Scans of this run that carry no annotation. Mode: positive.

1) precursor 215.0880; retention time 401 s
Strong, >40% | 83.0475 215.0847 101.0581 111.0447 95.0821 198.9266
Medium, 10-40% | 132.9026 107.0300 176.8915 148.9092
Weak, <10% | 141.0869 180.8671 83.0868 101.0974 111.0906 101.1147 125.0431

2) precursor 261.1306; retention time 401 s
Strong, >40% | 220.9168 84.9586 261.1299 148.0595 149.0634
Medium, 10-40% | 201.8849 185.8788 225.8598 150.0878 121.0434 220.9570
Weak, <10% | 219.9642 213.8784 84.9989 149.0919 221.0129 201.9292 220.9972

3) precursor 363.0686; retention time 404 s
Strong, >40% | 136.0600 185.0419 363.0670 243.1204 195.0591
Medium, 10-40% | 275.7782 226.8273 296.1693 152.0504 119.0310 287.8259 193.9287 245.1353 95.9233
Weak, <10% | 207.1504 207.8672 283.0057 185.0865 344.1136 136.1227 296.2025 243.2376 243.1839

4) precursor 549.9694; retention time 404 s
Strong, >40% | 136.0607 531.9566
Medium, 10-40% | 72.0787 475.3152 178.0684 516.9670 84.9589 232.0822 534.9746 474.9658 405.8972
Weak, <10% | 388.7482 137.0623 532.2778 221.8367 442.0561 398.7714 432.5254 295.1133 72.1012 400.2679 137.0772 136.8419 535.7834

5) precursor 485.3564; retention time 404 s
Strong, >40% | 184.1685 485.3541 425.0272
Medium, 10-40% | 416.7315 467.2381 427.6552 383.9117 325.9348 355.1070 374.4604 388.7434 383.9879 97.0249 320.8297 392.8212
Weak, <10% | 352.9271 355.1317 467.2540 350.9755 355.3002 425.1126 270.8710

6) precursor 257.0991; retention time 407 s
Strong, >40% | 98.9761 226.9226 129.8765 257.0984 200.9227
Medium, 10-40% | 136.0598 198.9252 158.1447 129.9199 128.8276 254.0924
Weak, <10% | 99.0180 136.0822

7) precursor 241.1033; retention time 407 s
Strong, >40% | 143.0956 109.9700 84.9588
Medium, 10-40% | 77.0237 226.8226 207.9783 223.8050 159.0293
Weak, <10% | 143.1606 77.0592 85.0070

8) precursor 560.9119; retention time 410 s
Strong, >40% | 334.8200 98.0308 524.6509 311.1151 466.6983 560.9094 447.9064 164.0563
Medium, 10-40% | 448.3026 401.4709 506.7400 355.0045 448.3215 481.9489 499.7378 489.2397 353.9539 380.8413 345.2310 489.1473 446.1624
Weak, <10% | 311.1725 311.2188 334.8965 548.4196 522.6580 506.7933

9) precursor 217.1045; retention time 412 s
Strong, >40% | 128.8728 136.9213
Medium, 10-40% | 112.9884 137.0326 199.2489
Weak, <10% | 128.9200 136.9445 199.9220 123.8943 137.0538

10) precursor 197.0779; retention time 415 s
Strong, >40% | 126.9694 150.9817 138.9654 84.9608 122.8934
Medium, 10-40% | 139.1430 132.9528 118.8415 181.9805 67.9972 126.9983
Weak, <10% | 127.0199 139.0057 139.0240 122.9416 139.9672

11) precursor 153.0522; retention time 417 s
Strong, >40% | 98.9613 122.9664 70.9800 84.9604 109.0657 83.9409 67.9329 85.9330
Medium, 10-40% | 97.9675 117.0050 108.9776
Weak, <10% | 122.9961 109.0938 83.9660 85.0004 85.9573 97.9909

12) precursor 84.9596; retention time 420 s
Strong, >40% | 84.9595 69.0340
Medium, 10-40% | 78.9965 82.2951

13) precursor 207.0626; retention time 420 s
Strong, >40% | 92.9006 144.8964 138.9609 123.0096 167.9140
Medium, 10-40% | 81.0012 136.0599 190.8481 120.9536 123.0307
Weak, <10% | 92.9304 144.9477 92.9523

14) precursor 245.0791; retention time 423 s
Strong, >40% | 97.9815 86.0966 106.0850 172.8651 170.1523 136.0633 169.1415 148.9591
Medium, 10-40% | 200.1054 166.0857 171.8611 210.9183 221.8070
Weak, <10% | 144.9176 98.0338 106.1157 200.1338 172.9185 136.1145 170.2095

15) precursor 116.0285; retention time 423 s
Strong, >40% | 90.9027 70.0672 86.0164
Medium, 10-40% | 72.9870
Weak, <10% | 72.9952 114.1296 90.9400 71.0165 86.0687 90.9550 86.0508

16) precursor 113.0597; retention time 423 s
Strong, >40% | 72.9367
Medium, 10-40% | 70.0642
Weak, <10% | 75.0283 72.9736

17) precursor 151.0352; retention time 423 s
Strong, >40% | 104.9595 70.9797 68.9630 64.9262
Medium, 10-40% | 66.0189 68.9792 68.9322 90.9033 95.0606
Weak, <10% | 68.9973 69.0768 71.0022 64.9593

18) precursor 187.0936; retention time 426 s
Strong, >40% | 122.9706 100.9561 103.9538 100.9240 114.9820 62.9280
Medium, 10-40% | 147.9903 101.9631 128.9066
Weak, <10% | 119.8902 96.8700 100.9836

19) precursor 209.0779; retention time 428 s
Strong, >40% | 82.9786 151.0044 110.9980 209.0772 152.9778
Medium, 10-40% | 123.0105 140.9556 150.1753 150.0376 151.0262
Weak, <10% | 150.1540 83.0060 151.0463

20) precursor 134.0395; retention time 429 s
Strong, >40% | 60.9851 86.0185 92.9012
Medium, 10-40% | 118.9176 93.0125 88.0126 64.9755 92.0504 84.9578
Weak, <10% | 77.0232 64.9258 94.0385 120.1494 61.0187 61.0305 92.9445 92.9550

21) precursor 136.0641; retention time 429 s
Strong, >40% | 118.9185 93.0427 66.0339 76.9956 62.9814 136.0613
Medium, 10-40% | 102.0880 124.0476
Weak, <10% | 84.1064 82.0046 66.0582 118.9663

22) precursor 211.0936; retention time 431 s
Strong, >40% | 175.8920 84.9579 138.0908 142.0806 152.9783 138.9611
Medium, 10-40% | 184.8607 122.9694 175.9304
Weak, <10% | 120.8988 138.9910 176.0724 175.9576 138.1298 153.0411

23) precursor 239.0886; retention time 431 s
Strong, >40% | 150.9003 178.0699 149.9049 74.9299
Medium, 10-40% | 109.0887 72.9365 213.8900 130.0268 203.2039 104.9215
Weak, <10% | 130.0387 150.9440 150.9621 178.1147 74.9582

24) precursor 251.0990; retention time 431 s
Strong, >40% | 136.0606 110.0665 96.9596 238.0775 216.8951
Medium, 10-40% | 205.0265 208.9762 214.8907 232.9784 136.1667 233.0079
Weak, <10% | 96.9844 232.1139 195.0102 66.9883 193.8834 136.1068 110.1283

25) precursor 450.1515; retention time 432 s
Strong, >40% | 179.0474 350.6647 228.1428 86.0953 145.0608 215.8619 137.0579 330.7070
Medium, 10-40% | 403.8230 384.1502 394.7666 350.7033 257.0974 375.1245 428.4417 125.0569 256.0967 226.1103 407.6584 204.2295
Weak, <10% | 179.0917 98.0030 429.2614 108.0499 379.0736 177.1867 372.9344 398.8533

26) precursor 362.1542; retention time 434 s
Strong, >40% | 102.0888 136.0596 184.1700 168.0250 74.0224 346.1526 159.0785 318.0800 202.1246
Medium, 10-40% | 247.1252 281.7965 130.0493 132.0988 269.2724
Weak, <10% | 168.0554 102.1231 78.0731 202.1689 287.8803 184.2219 318.1681 74.0743 249.2853 247.1595

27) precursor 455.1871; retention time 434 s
Strong, >40% | 396.7287 415.7625 278.8804 385.8994 97.0277 329.7462 270.1096
Medium, 10-40% | 372.8784 200.9219 334.6551 434.9239 370.7811 108.9377 455.1817 375.7701
Weak, <10% | 380.7621 396.8134 331.6728 385.9793 97.0480 363.3624 396.8758 374.3407 278.9581 281.9240 372.9290

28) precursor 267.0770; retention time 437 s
Strong, >40% | 213.8522 112.9696 97.9675
Medium, 10-40% | 136.0636 197.1004 119.1338
Weak, <10% | 221.2815 97.9876 213.9371 205.8636 136.0984 197.1377 205.8428

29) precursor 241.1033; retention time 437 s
Strong, >40% | 68.0485 96.9354 241.1025 233.8466 85.0272
Medium, 10-40% | 113.9633 85.0469 207.1772
Weak, <10% | 233.8938 68.0833 130.9528 96.9757

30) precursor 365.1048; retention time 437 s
Strong, >40% | 85.0636 294.8089 95.0581
Medium, 10-40% | 301.8040 217.2675 294.8385
Weak, <10% | 203.0481 311.8385 336.9808

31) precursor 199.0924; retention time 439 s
Strong, >40% | 84.9587 126.9339 73.9374 97.9654 146.1160
Medium, 10-40% | 115.9764 102.0891 120.9518 113.9653 160.9038
Weak, <10% | 84.9860 62.9397 108.1186 85.0052 107.0469 146.1671

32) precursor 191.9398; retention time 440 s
Strong, >40% | 84.0419 113.9602 150.9152 132.0636 152.9009 72.9348 108.9589
Medium, 10-40% | 152.9776 135.0808 84.9575 165.0687
Weak, <10% | 153.1266 108.9921

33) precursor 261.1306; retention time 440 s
Strong, >40% | 190.0641 261.1321 183.9140 102.0538 186.8516 84.9582 242.8746 243.2059 145.0149
Medium, 10-40% | 68.0473 220.9193 138.8476 244.2057 126.1200 190.9487 122.9661 74.8807 215.0386 186.8795 190.1088
Weak, <10% | 215.0551 183.9516 102.0844 183.9758 217.1167

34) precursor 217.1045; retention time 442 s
Strong, >40% | 160.9091 200.8860 144.9083 137.9607 132.9029
Medium, 10-40% | 136.9303 89.0560 156.9530 217.1012 115.0040 127.8615
Weak, <10% | 132.9246 137.9908 144.9603

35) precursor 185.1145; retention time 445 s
Strong, >40% | 118.0642
Medium, 10-40% | 143.0739 146.0592 142.0640 144.0793 170.0578
Weak, <10% | 115.0515 117.0563 84.9581 102.0161 170.0224 101.9635 136.9843 98.9601 132.0800 172.8619 146.1624 116.0591 100.9564 143.1258

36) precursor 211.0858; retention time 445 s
Strong, >40% | 84.9583 131.9469 85.9447 134.8918 73.9446
Medium, 10-40% | 174.8755 67.0548 211.0896 142.0725
Weak, <10% | 84.9873 85.0213 87.1128 73.9696 132.0100 85.0055 67.0794 134.9401 141.9269

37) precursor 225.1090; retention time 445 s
Strong, >40% | 138.9819 113.1048 98.9440 114.0901 113.9638
Medium, 10-40% | 84.9713 164.0394 135.8719 165.0158 84.0812 110.9697
Weak, <10% | 96.0773 156.8868 139.0322 114.1339 165.0586

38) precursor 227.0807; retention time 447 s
Strong, >40% | 149.0690 114.0899 180.9561 122.0347 169.9875 131.9254 71.0077
Medium, 10-40% | 112.1101
Weak, <10% | 149.1368 170.0416 131.9601 181.0196 71.0223

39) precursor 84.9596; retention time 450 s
Strong, >40% | 84.9600
Weak, <10% | 62.9030

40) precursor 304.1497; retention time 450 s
Strong, >40% | 192.8651 86.0948 132.1018 84.0424 188.0147 199.0540 174.0392 74.0247
Medium, 10-40% | 155.0456 231.8614 286.2633 208.9525 235.9458 155.9556 218.1396
Weak, <10% | 68.0804 231.8932 269.0184 137.9908 192.9270 132.1496 174.0990 138.0090 155.0836 188.0678

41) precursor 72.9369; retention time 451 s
Strong, >40% | 67.5218
Weak, <10% | 67.5648

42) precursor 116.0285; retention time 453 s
Strong, >40% | 74.9286 88.0121 68.9812 60.9850
Medium, 10-40% | 63.0010 90.9011
Weak, <10% | 71.0487 75.9818 88.0560

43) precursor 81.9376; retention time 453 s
Strong, >40% | 81.9368

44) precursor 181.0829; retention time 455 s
Strong, >40% | 97.9679
Medium, 10-40% | 100.9324 96.9714
Weak, <10% | 95.9727 74.9524 67.9354 142.9481 164.1054 132.9564 124.9444 98.9360

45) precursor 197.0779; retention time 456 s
Strong, >40% | 84.9581 96.9709 69.0688 120.9523 102.9458 150.9641
Medium, 10-40% | 128.9623 131.0916 84.9740 82.9761 151.1362
Weak, <10% | 102.9699 85.0076 97.0148 120.9931 151.0076 69.1034 85.1207

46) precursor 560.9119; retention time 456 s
Strong, >40% | 136.0543 484.8356 401.9882 485.7301 450.7501 482.9118
Medium, 10-40% | 403.1829 478.2897
Weak, <10% | 541.9062 231.0761 407.2068 286.9174 485.8123

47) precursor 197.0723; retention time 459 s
Strong, >40% | 171.0667 120.9521 151.1207 105.0688 154.9374 76.9256 138.9615
Medium, 10-40% | 137.0952 153.0886 96.9630
Weak, <10% | 121.0013 171.1312 132.8556 139.0035 171.1549 184.1316

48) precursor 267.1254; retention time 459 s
Strong, >40% | 98.9822 156.8670 136.0568 82.9430 163.0923
Medium, 10-40% | 267.1262 232.8995 162.0784 94.9513
Weak, <10% | 206.1392 151.1831 206.8707 251.1805 136.1165

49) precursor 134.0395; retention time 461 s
Strong, >40% | 60.9863 92.8992 86.0175
Medium, 10-40% | 79.9430 88.0134 91.0543 121.0877 94.8978
Weak, <10% | 74.9995 86.0435 93.1283 92.9376 61.0251 92.9533

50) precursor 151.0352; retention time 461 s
Strong, >40% | 69.9828 68.9821
Medium, 10-40% | 90.9020 70.9849 72.0430 111.9348 66.0187 104.9557

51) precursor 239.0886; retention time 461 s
Strong, >40% | 176.8994 128.9831 180.0287 151.9224 172.8569 190.8467
Medium, 10-40% | 152.9163 129.0065 143.1802 110.0517
Weak, <10% | 120.8432 190.8915 129.0291

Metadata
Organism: Homo sapiens
Instrument: 6540 Q-TOF LC/MS
Study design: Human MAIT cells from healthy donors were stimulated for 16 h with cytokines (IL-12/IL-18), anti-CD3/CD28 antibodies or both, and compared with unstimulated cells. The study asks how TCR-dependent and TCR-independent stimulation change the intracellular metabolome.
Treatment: IL-12/IL-18 cytokines
Time: 16 h
Material: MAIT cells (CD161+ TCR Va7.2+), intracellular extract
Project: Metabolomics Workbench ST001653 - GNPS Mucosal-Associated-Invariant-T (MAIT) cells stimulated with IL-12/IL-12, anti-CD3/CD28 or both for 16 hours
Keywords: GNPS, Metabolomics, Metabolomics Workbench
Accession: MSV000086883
